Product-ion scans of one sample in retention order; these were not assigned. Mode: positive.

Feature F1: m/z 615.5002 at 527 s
55.0550 29
57.0707 33
67.0550 66
69.0706 62
71.0863 21
79.0548 31
81.0705 91
83.0862 43
89.0604 100
91.0547 17
93.0704 63
95.0861 86
97.1018 34
105.0704 30
107.0859 53
109.1016 51
119.0859 46
121.1016 53
123.1170 24
131.0859 30
133.0865 33
133.1015 48
135.1171 33
145.1016 37
147.1170 29
149.1322 25
159.1172 25
161.1329 30
163.1484 18
173.1326 19
175.1486 31
185.1326 16
187.1486 25
189.1639 33
201.1646 21
215.1804 15

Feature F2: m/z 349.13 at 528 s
290.0810 3
304.0972 42
305.1006 15
315.0895 9
316.0954 8
317.1025 4
318.0764 27
319.0805 11
332.0923 70
333.0990 100
334.1031 37
335.1062 2
349.1269 61

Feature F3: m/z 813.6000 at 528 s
59.0612 40
60.0452 11
101.0715 100
102.0747 5
535.2722 2

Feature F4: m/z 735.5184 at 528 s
134.0338 4
147.0414 80
289.1413 2
290.1484 100
291.1515 6
468.3562 5
717.5065 5
735.5159 20

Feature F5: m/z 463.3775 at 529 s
55.0548 22
57.0705 48
67.0547 6
69.0704 69
71.0497 49
71.0861 46
79.0543 5
81.0702 38
83.0859 52
85.1016 27
93.0698 5
95.0858 41
97.1013 45
99.0441 12
107.0855 7
109.1012 30
111.1168 24
121.1010 6
123.1167 18
125.0596 100
127.0389 63
135.1165 6
137.0594 63
139.0750 19
149.0957 6
151.0749 16
161.1322 7
165.0902 5
167.0701 31
177.0905 42
179.0699 14
193.0858 6
193.1217 6
399.3630 7
403.3557 15
445.3645 16

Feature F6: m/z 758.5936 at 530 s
57.0705 3
69.0704 2
71.0862 3
81.0703 4
83.0860 3
95.0859 3
97.1015 3
107.0858 4
109.1013 4
111.0446 3
119.0860 2
137.0597 20
165.0910 100
166.0935 4
175.0752 3
177.0904 2
185.1327 3
189.0910 4
191.1069 2
199.1116 5
203.1064 10
203.1432 4
205.1218 3
213.1278 4
215.1065 2
217.1226 5
221.1539 4
229.1216 3
231.1375 3
249.1485 15
267.1584 4
659.5013 2

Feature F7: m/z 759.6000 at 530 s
57.0706 3
63.9421 5
69.0706 4
71.0863 3
81.0703 5
83.0861 4
95.0859 4
97.1017 3
101.0712 2
107.0859 5
109.1016 4
111.0446 3
137.0597 21
138.0632 3
149.0964 2
151.0751 2
165.0911 100
166.0944 12
175.0757 3
175.1482 2
177.0915 3
185.1326 3
189.0906 4
191.1072 3
199.1121 5
203.1067 11
203.1425 5
205.1222 4
213.1276 5
217.1227 6
221.1540 2
229.1226 2
231.1386 3
249.1486 13
250.1531 3
267.1592 4

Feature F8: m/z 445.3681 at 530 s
55.0550 10
57.0706 28
67.0548 4
69.0705 31
71.0862 21
81.0704 11
83.0860 22
85.1017 8
93.0703 6
95.0860 10
97.1015 15
107.0858 8
109.0651 4
109.1014 7
111.1171 7
121.1011 5
135.0806 5
137.0597 25
139.0754 21
149.0962 13
151.0755 16
161.0959 5
165.0547 18
165.0912 12
175.1118 5
177.0910 100
178.0947 7
179.0703 18
181.0859 5
189.1278 4
193.0856 7
193.1234 5
203.1066 8
399.3628 5
403.3568 14
417.3727 7

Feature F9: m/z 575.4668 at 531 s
55.0549 34
57.0705 14
67.0548 72
69.0704 82
79.0546 39
81.0703 100
83.0859 37
91.0545 47
93.0702 58
95.0858 67
97.0652 19
97.1015 32
99.0807 15
105.0700 42
107.0495 13
107.0857 59
109.1013 38
115.0755 21
117.0699 11
119.0855 34
121.1011 42
123.1169 16
125.0959 27
131.0857 28
133.1011 35
135.1167 38
145.1012 33
147.1169 26
149.0958 21
149.1325 23
159.1165 25
161.1323 19
163.1110 12
179.1429 16
275.2003 35
293.2101 38

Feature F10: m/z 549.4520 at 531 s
55.0549 25
57.0706 41
67.0549 74
69.0705 62
71.0862 44
79.0548 68
81.0704 100
83.0861 54
85.1017 27
91.0549 49
93.0703 61
95.0859 78
97.0651 20
97.1016 63
99.0808 16
105.0700 47
107.0493 25
107.0860 99
109.1017 40
115.0755 20
119.0858 55
121.1012 43
123.1169 21
125.0963 63
131.0856 46
133.1012 53
135.1171 26
145.1013 45
147.1173 35
149.0961 33
159.1167 33
161.1326 22
173.1323 22
275.2007 69
293.2108 53
311.2946 41

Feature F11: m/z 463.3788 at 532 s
55.0549 11
57.0705 39
69.0704 47
71.0861 25
81.0702 15
83.0859 34
85.1016 12
95.0859 13
97.1015 24
107.0857 11
109.1018 11
111.0804 6
111.1171 12
125.0600 10
135.0802 6
137.0596 25
139.0752 51
149.0594 6
149.0961 11
151.0751 22
165.0543 25
165.0906 10
167.0703 15
175.1115 6
177.0909 100
178.0939 11
179.0702 22
181.0858 8
189.1274 7
193.0857 12
203.1066 9
399.3621 15
403.3573 17
417.3724 18
445.3666 33
446.3698 6

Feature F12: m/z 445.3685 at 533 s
55.0549 25
57.0706 59
67.0547 17
69.0704 84
71.0861 46
81.0703 45
83.0859 65
85.1016 24
93.0702 24
95.0859 50
97.1014 48
107.0857 29
109.1012 28
111.0808 14
111.1170 27
121.1012 23
123.0805 9
123.1169 18
135.1167 16
137.0597 21
139.0753 100
149.0956 11
149.1325 16
151.0753 27
163.1480 13
165.0544 38
165.0908 35
177.0909 95
179.0698 21
181.0862 8
189.1275 9
193.0855 9
203.1062 18
403.3571 13
417.3718 9
445.3664 8

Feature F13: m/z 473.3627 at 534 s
55.0549 5
57.0706 32
69.0704 23
71.0861 23
81.0704 30
83.0859 19
85.1014 11
95.0859 16
97.1015 17
107.0859 4
109.1016 4
111.1167 9
119.0856 5
123.1166 3
135.0807 23
151.0751 4
163.0751 43
165.0909 33
175.0752 40
175.1121 8
177.0912 3
179.1061 3
181.0857 100
189.0908 38
190.0627 10
191.0703 71
191.1068 4
192.0741 4
203.0701 3
203.1065 78
204.1104 4
209.0807 26
217.1219 12
231.1019 19
231.1383 3
249.1130 20

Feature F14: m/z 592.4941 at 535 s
55.0549 26
57.0705 25
67.0548 91
69.0704 49
71.0498 9
71.0860 23
79.0547 44
81.0338 10
81.0704 100
83.0495 9
83.0858 38
91.0545 22
93.0702 77
95.0493 10
95.0859 70
97.0654 10
97.1015 34
105.0701 38
107.0855 55
109.1012 62
111.0804 10
119.0862 38
121.1010 50
123.1167 11
125.0960 37
131.0852 10
133.1012 43
135.1167 47
139.1113 24
145.1012 13
147.1168 35
149.1321 13
159.1165 11
161.1324 25
277.2148 38
311.2934 14

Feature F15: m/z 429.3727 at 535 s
55.0549 3
57.0706 21
67.0549 3
69.0705 5
71.0861 16
81.0704 5
83.0860 4
85.1017 9
95.0859 7
97.1016 2
107.0856 2
109.1015 5
123.1170 2
137.0963 3
139.0753 2
149.0961 11
159.1163 3
163.1117 15
164.0829 5
165.0910 100
166.0945 6
173.0955 2
173.1326 3
175.1117 6
177.0909 14
177.1270 2
187.1117 3
191.1065 14
201.1275 4
205.1222 11
219.1379 7
233.1533 2
311.2941 2

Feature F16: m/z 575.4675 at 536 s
55.0549 28
57.0704 16
67.0548 71
69.0704 46
71.0860 18
79.0546 23
81.0704 100
83.0858 26
91.0544 18
93.0702 50
95.0490 5
95.0859 72
97.0650 8
97.1016 33
99.0807 9
105.0699 16
107.0855 29
109.1013 40
111.0805 7
111.1168 6
119.0855 24
121.1011 45
123.1168 19
125.0963 7
131.0855 14
133.1009 24
135.1168 25
137.0959 9
139.1113 15
147.1170 9
149.1320 9
151.1116 8
159.1161 9
161.1322 16
175.1480 8
277.2165 15

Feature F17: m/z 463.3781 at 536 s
55.0549 7
57.0706 53
64.0160 53
64.0197 10
67.0549 8
69.0704 49
71.0862 35
81.0702 16
83.0860 43
85.1015 7
93.0702 7
95.0859 18
97.1014 27
107.0856 10
109.1014 10
111.1171 6
121.1014 6
125.0593 8
135.0798 6
137.0593 41
139.0755 47
149.0957 9
151.0751 10
161.0957 6
165.0545 21
165.0902 7
167.0698 18
177.0909 100
179.0697 22
181.0857 6
193.0858 10
203.1064 6
399.3588 7
403.3564 8
417.3700 10
445.3663 30

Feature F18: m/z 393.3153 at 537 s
55.0549 3
57.0706 10
69.0705 56
71.0861 2
81.0704 4
83.0860 13
95.0858 5
97.0651 3
107.0858 3
109.1013 9
121.1013 3
123.1168 3
125.1325 2
157.1013 3
171.1165 3
173.0959 3
183.1169 3
197.1329 3
199.1117 4
211.1479 4
214.1347 2
215.1430 4
224.1556 3
227.1427 3
241.1587 5
253.1585 10
267.1741 8
268.1820 100
269.1867 11
393.3150 21

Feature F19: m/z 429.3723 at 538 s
55.0548 3
57.0706 22
69.0705 8
71.0862 17
81.0705 7
83.0861 6
85.1018 11
95.0860 10
97.1017 5
107.0860 4
109.1016 8
111.1171 3
121.1014 2
123.1171 4
135.1169 2
137.0960 3
145.1013 3
149.0961 12
159.1170 6
163.1119 14
164.0832 4
165.0912 100
166.0946 5
171.1168 2
173.0962 2
173.1327 3
175.1118 7
177.0913 14
177.1276 3
187.1122 3
189.1280 3
191.1067 14
201.1278 3
205.1224 11
215.1433 3
219.1386 4

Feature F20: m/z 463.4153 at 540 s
55.0550 16
57.0707 20
67.0550 45
69.0706 32
71.0497 3
71.0862 14
79.0547 9
81.0705 74
83.0862 46
91.0549 7
93.0704 17
95.0861 100
97.1017 18
105.0704 6
107.0861 15
109.1016 61
110.1048 5
111.0807 6
111.1174 6
119.0860 9
121.1015 20
123.1173 24
133.1015 13
135.1169 10
137.0601 7
137.1326 8
139.0751 6
147.1170 12
149.1327 9
161.1329 11
163.1484 6
165.1641 8
175.1483 9
177.0908 7
245.2265 9
263.2369 10

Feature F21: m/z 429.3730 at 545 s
55.0549 2
57.0706 17
67.0546 2
69.0704 5
71.0862 15
81.0704 6
83.0861 3
85.1017 8
95.0860 7
97.1013 3
109.1017 3
137.0961 2
139.0753 2
149.0961 10
163.1117 16
164.0834 3
165.0910 100
166.0942 6
173.0962 2
173.1325 3
175.1118 7
177.0910 14
177.1273 3
187.1120 3
189.1274 3
191.1067 12
201.1283 3
205.1223 15
219.1382 5
233.1538 2

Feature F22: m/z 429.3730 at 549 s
55.0548 2
57.0705 20
64.0109 5
69.0705 5
71.0860 14
81.0703 6
83.0857 3
85.1015 7
95.0858 6
97.1013 2
109.1013 5
123.1169 2
135.0802 3
137.0958 3
139.0751 3
149.0959 13
159.1165 2
163.1115 17
164.0826 5
165.0908 100
166.0939 6
173.0956 2
173.1318 2
175.1116 7
177.0909 13
177.1271 2
187.1114 2
191.1064 15
201.1276 3
205.1222 13
219.1378 5

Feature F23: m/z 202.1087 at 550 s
63.9129 9
79.0295 5
93.0451 5
95.0607 3
120.0557 18
121.0638 4
134.0716 4
145.1013 2
161.0821 100
162.0867 5
175.0976 2
179.0928 6
202.1088 13

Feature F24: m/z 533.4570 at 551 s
55.0549 19
57.0706 19
67.0548 64
69.0704 39
71.0861 14
79.0547 23
81.0704 100
83.0859 37
91.0547 14
93.0702 48
94.0655 8
95.0859 95
97.0650 7
97.1015 29
105.0702 19
107.0858 48
109.1014 59
119.0859 21
121.1012 57
123.1170 31
131.0853 17
133.1011 20
135.1168 45
137.1325 11
145.1010 17
147.1169 20
149.1326 29
159.1171 21
161.1326 13
163.1482 19
173.1326 18
175.1481 11
187.1486 9
243.2106 10
261.2211 49
262.2524 42

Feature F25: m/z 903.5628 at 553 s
69.0704 5
81.0703 3
95.0858 3
97.1012 3
133.1011 2
451.2114 7
465.2299 15
466.2356 9
477.2641 8
491.2076 5
492.2088 3
493.2617 15
494.2666 8
503.2439 68
504.2473 16
509.2193 2
520.2474 3
521.2543 39
522.2557 8
523.2387 9
537.2495 93
538.2568 100
539.2590 16
547.2347 20
548.2372 5
551.2598 2
565.2436 68
566.2485 19
579.2565 7
581.2731 14
606.2443 5
607.2496 14
625.2662 8

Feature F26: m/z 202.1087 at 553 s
79.0295 4
93.0449 5
120.0559 16
121.0636 4
134.0715 4
161.0822 100
162.0869 5
175.0985 2
179.0927 4
202.1095 12

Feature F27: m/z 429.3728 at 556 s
57.0706 17
69.0705 5
71.0862 14
81.0706 5
83.0859 4
85.1016 8
95.0860 8
97.1014 3
109.1015 5
137.0961 3
139.0757 2
149.0960 10
159.1169 2
163.1118 14
164.0829 5
165.0911 100
166.0947 5
175.1118 5
177.0909 11
177.1272 3
187.1118 3
191.1069 13
201.1274 3
205.1223 10
219.1383 5
233.1541 2

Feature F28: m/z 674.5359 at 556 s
57.0706 5
69.0705 5
71.0861 3
81.0704 3
83.0861 4
85.1019 2
95.0860 5
97.1015 4
111.1172 3
135.0807 3
151.0754 3
165.0906 4
173.0958 5
175.1118 2
177.0914 2
185.0962 10
187.1118 4
189.0909 6
203.1068 3
267.1748 3
281.1907 8
285.1851 30
301.1799 19
311.2011 4
313.1809 3
315.1946 8
319.1908 3
329.2093 4
331.1905 100
332.1943 7
373.2005 5
579.4782 7

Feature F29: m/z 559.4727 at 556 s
55.0550 29
57.0707 19
67.0549 70
69.0705 47
71.0862 5
79.0548 22
81.0704 100
83.0498 4
83.0861 44
91.0547 14
93.0704 53
95.0860 93
97.0655 9
97.1016 26
105.0702 18
107.0859 40
109.1015 64
111.1172 4
119.0855 23
121.1014 52
123.1170 40
131.0856 14
133.1012 25
135.1168 43
137.1325 11
145.1011 13
147.1166 21
149.1327 26
159.1172 18
161.1326 19
163.1482 11
173.1324 13
175.1483 5
243.2108 5
261.2211 27
276.2327 5

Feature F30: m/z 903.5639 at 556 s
69.0705 3
83.0854 2
451.2124 7
465.2278 14
466.2348 10
476.2557 2
477.2702 6
491.2030 4
492.2139 4
493.2622 15
494.2673 10
501.2283 3
502.2348 2
503.2443 71
504.2480 19
509.2184 3
519.2415 2
520.2438 3
521.2551 42
522.2585 8
523.2328 7
537.2499 85
538.2571 100
539.2599 16
547.2338 20
548.2401 7
565.2449 62
566.2485 16
579.2621 5
581.2761 10
606.2467 5
607.2536 12
625.2656 6

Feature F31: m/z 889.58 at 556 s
69.0706 4
459.2158 5
460.2202 7
475.2065 6
476.2108 10
477.2167 6
478.2235 4
485.2331 18
486.2392 24
487.2404 7
503.2434 24
504.2480 29
505.2518 9
514.2319 7
515.2430 20
516.2480 36
517.2508 10
521.2587 7
522.2628 10
531.2396 53
532.2428 100
533.2460 30
542.2261 9
548.2350 4
549.2484 19
550.2535 27
551.2579 10
559.2343 29
560.2378 49
561.2410 16
591.2606 15
592.2631 30
593.2671 12
609.2681 7
610.2739 13
611.2778 4

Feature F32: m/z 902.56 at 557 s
69.0705 4
83.0860 2
97.1016 2
446.2469 3
451.2130 7
465.2286 15
466.2369 9
476.2630 3
477.2696 8
491.2034 5
492.2177 6
493.2609 19
494.2680 7
501.2289 3
502.2377 3
503.2445 95
504.2488 5
505.2208 2
509.2186 3
519.2408 3
520.2474 4
521.2552 48
523.2344 7
536.2452 2
537.2502 93
538.2579 100
547.2342 25
548.2425 3
565.2449 87
566.2504 4
579.2606 7
581.2764 12
606.2479 7
607.2553 15
625.2651 9

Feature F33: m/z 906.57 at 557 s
452.2159 6
466.2339 13
467.2367 11
468.2421 6
478.2742 5
492.2057 4
493.2603 5
494.2688 14
495.2699 11
503.2439 19
504.2478 44
505.2511 36
506.2554 8
521.2532 12
522.2584 28
523.2620 21
524.2468 7
537.2509 19
538.2548 69
539.2589 100
540.2635 56
541.2672 11
547.2324 5
548.2371 14
549.2402 15
550.2482 5
565.2450 11
566.2477 39
567.2514 39
568.2551 10
581.2707 5
582.2761 6
583.2809 5
608.2563 10
609.2593 8
627.2736 5

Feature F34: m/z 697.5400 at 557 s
57.0706 3
67.0549 2
69.0705 4
71.0861 2
81.0704 5
83.0860 3
95.0859 4
97.1015 3
107.0857 4
109.1015 3
111.0443 3
121.1014 2
137.0597 17
138.0630 5
149.0961 2
165.0910 100
166.0943 25
167.0963 2
175.0752 2
177.0915 3
189.0907 2
191.1069 2
199.1117 12
200.1151 2
203.1066 8
203.1427 2
204.1100 3
205.1229 3
217.1224 7
249.1486 3
250.1521 2
262.2529 9
263.2561 2

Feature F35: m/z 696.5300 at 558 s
57.0706 3
69.0705 4
81.0704 5
83.0860 3
95.0859 4
97.1016 3
107.0858 4
109.1014 3
111.0444 3
137.0597 28
138.0632 2
149.0961 3
151.0754 3
165.0911 100
166.0944 11
175.0758 3
177.0911 4
185.1321 3
189.0911 4
199.1118 5
202.0991 3
203.1067 10
203.1426 3
205.1224 4
213.1275 4
217.1223 5
229.1225 2
231.1382 3
249.1486 5
262.2529 3

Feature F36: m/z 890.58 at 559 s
460.2188 9
461.2242 8
476.2090 10
477.2143 12
478.2220 8
485.2324 13
486.2385 29
487.2451 23
503.2436 16
504.2475 37
505.2515 30
515.2419 19
516.2471 37
517.2508 32
522.2643 12
523.2648 11
531.2393 35
532.2424 100
533.2455 96
534.2487 19
542.2258 7
543.2304 9
549.2477 13
550.2523 29
551.2567 29
552.2603 8
559.2332 18
560.2367 53
561.2404 53
562.2431 12
591.2596 9
592.2631 30
593.2661 35
594.2666 7
610.2736 13
611.2762 14

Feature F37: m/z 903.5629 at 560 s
69.0704 3
446.2462 3
451.2106 8
465.2278 12
466.2369 10
477.2698 7
491.2030 4
492.2036 4
493.2624 15
494.2671 11
501.2267 4
503.2446 75
504.2493 14
505.2225 3
509.2139 2
519.2361 3
520.2465 4
521.2552 42
522.2615 8
523.2324 7
537.2504 70
538.2574 100
539.2607 14
547.2344 22
548.2407 7
565.2452 74
566.2490 16
579.2589 6
581.2745 9
606.2471 6
607.2546 13
608.2608 2
625.2640 8

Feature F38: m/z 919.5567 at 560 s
69.0705 11
267.1487 10
463.2106 12
475.2107 13
476.2179 14
491.2070 9
493.2665 10
501.2316 14
503.2487 32
509.2605 9
517.2287 14
518.2283 9
519.2408 38
520.2462 13
524.2446 9
535.2344 28
536.2413 44
537.2510 35
538.2556 19
547.2335 22
548.2438 11
551.2673 52
552.2708 100
553.2779 49
554.2577 14
563.2302 20
565.2463 19
579.2677 10
580.2603 9
581.2404 14
591.2219 8
597.2339 9
607.2577 13
613.2691 12
623.2461 11
641.2623 14

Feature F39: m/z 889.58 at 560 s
459.2142 4
460.2195 7
475.2074 6
476.2117 9
477.2168 5
478.2291 5
485.2340 18
486.2400 25
487.2408 6
503.2442 22
504.2488 33
505.2543 9
514.2335 6
515.2445 22
516.2483 33
517.2517 10
521.2598 7
522.2628 11
531.2402 55
532.2433 100
533.2464 30
536.2395 4
541.2239 5
542.2283 8
549.2488 17
550.2542 26
551.2589 10
559.2347 27
560.2380 53
561.2413 18
591.2608 15
592.2644 31
593.2674 12
609.2687 7
610.2745 13
611.2775 4

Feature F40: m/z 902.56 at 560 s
69.0706 4
83.0861 2
446.2480 3
451.2137 8
465.2292 15
466.2374 11
476.2636 3
477.2710 8
491.2033 7
492.2168 7
493.2625 17
494.2691 7
501.2302 5
502.2379 3
503.2453 96
504.2512 5
505.2226 3
509.2181 3
519.2405 7
520.2484 5
521.2561 50
523.2347 7
534.2268 3
536.2437 3
537.2509 82
538.2584 100
547.2346 26
548.2429 3
564.2377 3
565.2455 92
566.2509 6
579.2612 7
581.2773 11
606.2486 7
607.2559 14
625.2663 10

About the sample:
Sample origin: Euphorbiaceae
Mass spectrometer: Q-Exactive Plus
Preparation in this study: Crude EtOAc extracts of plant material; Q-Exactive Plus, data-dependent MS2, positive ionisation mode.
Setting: New Caledonia
Method: Q-Exactive Plus, ddMS2, positive mode
Material: plant crude extract
Extract: ethyl acetate
Project: New Caledonian Euphorbiaceae part1
